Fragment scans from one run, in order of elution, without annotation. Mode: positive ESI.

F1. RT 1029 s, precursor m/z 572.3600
mz_array: [184.1183, 185.0766, 186.1187, 485.5012, 552.5229, 553.5103, 554.4875, 555.5201]
intensity_array: [22, 6, 3, 3, 3, 56, 100, 13]

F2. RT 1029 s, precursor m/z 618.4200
mz_array: [104.1071, 117.0546, 121.0647, 133.0858, 147.0802, 149.0956, 165.0907, 177.1117, 184.0731, 191.1064, 205.1065, 209.1170, 247.2053, 291.2317]
intensity_array: [8, 4, 14, 29, 8, 3, 19, 7, 100, 3, 6, 7, 29, 40]

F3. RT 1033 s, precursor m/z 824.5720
mz_array: [117.0909, 121.0648, 131.0702, 133.0858, 135.0805, 147.0803, 149.0960, 163.1114, 165.0907, 177.1121, 177.1265, 184.0731, 261.2209, 305.2473]
intensity_array: [6, 45, 12, 98, 14, 31, 20, 13, 19, 10, 7, 41, 100, 50]

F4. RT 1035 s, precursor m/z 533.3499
mz_array: [197.0954, 392.4778, 409.4406, 457.5127, 473.5237, 475.5116, 477.3792, 485.2032, 487.5835, 488.5719, 503.3343, 515.4935, 516.5430, 525.0178]
intensity_array: [10, 9, 19, 8, 7, 14, 14, 8, 24, 30, 10, 100, 20, 23]

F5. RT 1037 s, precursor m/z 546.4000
mz_array: [104.1070, 121.0648, 133.0858, 147.0804, 165.0907, 177.1119, 184.0731, 209.1168, 247.2054, 291.2318, 403.2327]
intensity_array: [4, 8, 21, 3, 9, 5, 100, 4, 9, 16, 3]

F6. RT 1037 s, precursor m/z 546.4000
mz_array: [184.1212, 528.5408, 529.5213]
intensity_array: [12, 18, 100]

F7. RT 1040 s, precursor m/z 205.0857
mz_array: [105.0368, 120.0616, 121.1006, 135.0812, 135.1168, 140.8206, 142.1730, 159.1174, 177.0930, 187.1118]
intensity_array: [43, 39, 95, 100, 68, 43, 45, 56, 82, 83]

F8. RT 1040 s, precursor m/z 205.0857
mz_array: [109.1241, 135.1062, 135.9886, 145.1731, 147.1211, 149.0660, 163.2038, 164.0288, 170.1828, 177.1786]
intensity_array: [2, 10, 5, 3, 4, 100, 7, 12, 3, 2]

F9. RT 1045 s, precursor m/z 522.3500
mz_array: [104.1071, 105.1103, 106.1106, 184.0732, 185.0769, 186.0775, 461.2034, 504.3351, 522.3455]
intensity_array: [61, 20, 3, 100, 40, 25, 4, 14, 46]

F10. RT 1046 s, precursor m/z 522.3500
mz_array: [145.1416, 184.0882, 185.1262, 186.1133, 289.2331, 361.3534, 433.3302, 438.4096, 461.3217, 502.4224, 503.7879, 504.4570, 505.4630]
intensity_array: [5, 15, 6, 5, 7, 3, 3, 2, 4, 3, 4, 100, 39]

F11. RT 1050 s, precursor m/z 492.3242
mz_array: [98.0600, 104.1064, 133.0856, 168.0409, 177.1115, 184.0727, 196.0361, 224.0682, 252.0635, 307.1094, 320.2957, 363.1714, 419.2339, 464.3099]
intensity_array: [100, 4, 38, 7, 12, 7, 14, 6, 5, 5, 6, 23, 8, 4]

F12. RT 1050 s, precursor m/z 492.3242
mz_array: [392.9538, 464.4904, 474.5179, 475.3981, 484.0412]
intensity_array: [3, 5, 15, 100, 71]

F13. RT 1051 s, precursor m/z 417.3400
mz_array: [97.0892, 109.0867, 145.1155, 243.2476, 253.1998, 255.2538, 267.2388, 271.2469, 273.2542, 285.3194, 299.2821, 381.3676, 399.3514, 400.3563]
intensity_array: [9, 16, 7, 7, 17, 29, 6, 100, 95, 7, 14, 30, 97, 16]

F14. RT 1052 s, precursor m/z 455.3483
mz_array: [315.2129, 379.4345, 392.3650, 395.2743, 397.4354, 399.3379, 409.4161, 410.4135, 411.4899, 412.3769, 419.4596, 437.3346, 438.3820, 446.8972]
intensity_array: [9, 6, 7, 12, 15, 7, 8, 42, 10, 8, 11, 100, 37, 14]

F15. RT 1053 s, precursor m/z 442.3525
mz_array: [271.2093, 272.2073, 317.2286, 397.3927, 398.3705, 425.3847]
intensity_array: [14, 19, 3, 14, 100, 3]

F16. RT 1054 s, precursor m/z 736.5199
mz_array: [121.0647, 131.0701, 133.0858, 147.0802, 149.0958, 165.0907, 175.0961, 177.1117, 184.0730, 191.1069, 209.1163, 261.2208, 287.2367, 305.2472]
intensity_array: [15, 8, 100, 15, 7, 17, 4, 18, 47, 4, 6, 51, 7, 65]

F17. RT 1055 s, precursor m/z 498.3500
mz_array: [104.1071, 184.0733, 185.0768, 186.0776, 480.3351]
intensity_array: [5, 100, 43, 31, 3]

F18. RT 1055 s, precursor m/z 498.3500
mz_array: [184.0785, 185.0906, 186.0703, 478.4377, 479.4702, 480.4505]
intensity_array: [68, 33, 26, 5, 9, 100]

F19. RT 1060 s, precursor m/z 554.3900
mz_array: [284.0500, 327.2529, 354.3447, 371.3436, 413.3311, 491.5381, 495.4730, 496.4147, 498.3933, 509.4522, 510.5953, 536.4972, 537.5181, 545.5560]
intensity_array: [3, 3, 2, 3, 11, 2, 3, 100, 2, 10, 2, 13, 10, 3]

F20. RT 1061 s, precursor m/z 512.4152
mz_array: [90.0630, 97.1013, 99.1167, 111.1169, 117.0908, 118.0943, 131.0701, 133.0857, 134.0891, 177.1117, 178.1152]
intensity_array: [22, 4, 3, 3, 9, 3, 2, 100, 27, 19, 6]

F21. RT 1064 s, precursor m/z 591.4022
mz_array: [104.1069, 121.0643, 133.0858, 134.0891, 146.9815, 154.0487, 184.0729, 203.0081, 292.2365, 293.2374, 387.2884, 409.2711, 451.3076, 533.2622]
intensity_array: [36, 5, 14, 6, 63, 5, 96, 5, 9, 6, 26, 31, 4, 100]

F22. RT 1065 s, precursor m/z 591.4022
mz_array: [184.0864, 341.4102, 409.3194, 451.3750, 494.5170, 531.3320, 532.6396, 533.3678, 534.4272, 557.4311, 560.4071, 574.5210, 575.4907, 584.1243]
intensity_array: [7, 2, 3, 2, 2, 3, 6, 86, 100, 2, 2, 19, 56, 5]

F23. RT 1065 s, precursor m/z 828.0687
mz_array: [184.0603, 340.0475, 454.0965, 769.5372, 810.0337, 810.6842, 811.3116]
intensity_array: [3, 33, 100, 3, 6, 20, 60]

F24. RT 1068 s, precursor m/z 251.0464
mz_array: [107.1266, 117.1494, 123.1452, 134.1444, 137.1093, 147.1792, 149.1649, 175.1172, 181.2325, 191.2296, 205.1634, 209.2155, 233.2723, 234.2493]
intensity_array: [3, 11, 17, 4, 5, 3, 12, 13, 4, 12, 14, 11, 100, 13]

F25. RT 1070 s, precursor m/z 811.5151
mz_array: [90.0186, 103.0753, 117.0910, 121.0646, 131.0702, 133.0858, 147.0802, 161.0959, 161.1170, 175.1115, 184.0731, 219.1373, 247.2053, 291.2317]
intensity_array: [83, 40, 90, 34, 30, 87, 47, 43, 34, 42, 49, 37, 100, 96]

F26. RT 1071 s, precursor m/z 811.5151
mz_array: [296.2385, 340.3099, 384.3389, 440.4219, 471.3711, 484.4612, 515.4669, 528.5145, 572.5189, 660.6086, 677.5161, 704.6250, 720.6259, 794.6781]
intensity_array: [37, 31, 21, 28, 30, 53, 22, 37, 46, 100, 21, 22, 55, 24]

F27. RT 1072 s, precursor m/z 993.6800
mz_array: [478.4179, 479.4166, 480.4124, 496.4062, 497.4038, 498.4062, 510.4144, 511.4154, 512.4222, 679.5652, 680.5035, 681.4941, 934.7585]
intensity_array: [9, 13, 7, 69, 100, 69, 5, 8, 6, 4, 11, 9, 3]

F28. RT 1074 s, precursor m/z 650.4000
mz_array: [184.0866, 478.4645, 496.5081, 592.5532, 606.5217, 632.5077, 633.5511]
intensity_array: [71, 8, 44, 4, 5, 58, 100]

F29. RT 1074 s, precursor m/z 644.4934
mz_array: [97.1009, 99.1168, 104.1072, 111.1169, 113.1325, 117.0910, 131.0701, 133.0858, 169.1942, 175.0962, 177.1117, 184.0730, 221.1390, 257.2470]
intensity_array: [4, 3, 4, 3, 3, 11, 4, 100, 2, 2, 29, 92, 3, 4]

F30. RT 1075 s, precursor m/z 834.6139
mz_array: [97.1013, 104.1067, 117.0907, 124.9997, 131.0699, 133.0857, 135.1010, 175.0967, 177.1117, 184.0729]
intensity_array: [4, 2, 15, 2, 5, 100, 2, 3, 17, 39]

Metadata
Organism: Mus musculus; MERS coronavirus
Mass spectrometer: LTQ Orbitrap Velos
Study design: Lipidomics of lungs from hDPP4 transgenic mice infected with mouse-adapted icMERS-CoV at two doses, compared with mock-infected controls, sampled on days 2, 4 and 7. The study is part of a multi-omics compendium of host responses to viral infection.
Preparation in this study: MPLEx chloroform/methanol extraction of lung homogenate; lipid (organic) phase analysed by LC-MS/MS on an LTQ Orbitrap Velos, positive mode, HSS T3 column.
Sample: dose: 5x10^6 pfu; material: lung; method: lipidomics LC-MS/MS positive mode, LTQ Orbitrap Velos, HSS T3; strain: C57BL/6J-hDPP4; treatment: icMERS-CoV MA1 infection, 5x10^6 pfu; time: day 4
Title: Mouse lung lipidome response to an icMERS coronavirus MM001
